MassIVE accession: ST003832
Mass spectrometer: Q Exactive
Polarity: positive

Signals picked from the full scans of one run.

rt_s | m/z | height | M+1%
445 | 577.168 | 1.4e5 | -
445 | 588.137 | 1.3e5 | -
445 | 541.180 | 1.1e5 | -
445 | 347.097 | 1.1e5 | -
445 | 786.599 | 7.0e4 | -
445 | 647.201 | 6.7e4 | -
445 | 129.092 | 6.5e4 | -
445 | 186.076 | 6.0e4 | -
445 | 223.108 | 5.0e4 | -
447 | 127.076 | 4.7e5 | -
447 | 156.075 | 3.4e5 | -
447 | 119.049 | 2.9e5 | -
447 | 173.082 | 2.0e5 | -
447 | 630.189 | 2.0e5 | 23
447 | 144.096 | 1.8e5 | -
447 | 469.037 | 1.7e5 | -
447 | 429.044 | 1.6e5 | -
447 | 122.081 | 1.6e5 | -
447 | 275.087 | 1.5e5 | -
447 | 229.155 | 1.4e5 | -
447 | 273.038 | 1.2e5 | -
447 | 605.150 | 1.1e5 | -
447 | 218.047 | 8.5e4 | -
447 | 570.168 | 8.4e4 | -
447 | 194.113 | 8.0e4 | -
447 | 118.065 | 7.4e4 | -
447 | 578.152 | 6.9e4 | -
447 | 797.247 | 6.7e4 | -
447 | 619.165 | 5.3e4 | -
448 | 446.058 | 2.8e5 | -
448 | 598.164 | 1.8e5 | -
448 | 633.200 | 1.2e5 | -
448 | 142.096 | 9.4e4 | -
448 | 233.135 | 8.6e4 | -
448 | 453.174 | 7.2e4 | -
448 | 674.137 | 5.8e4 | -
448 | 629.192 | 5.3e4 | -
450 | 366.096 | 2.9e5 | -
450 | 786.163 | 1.6e5 | -
450 | 470.131 | 9.5e4 | -
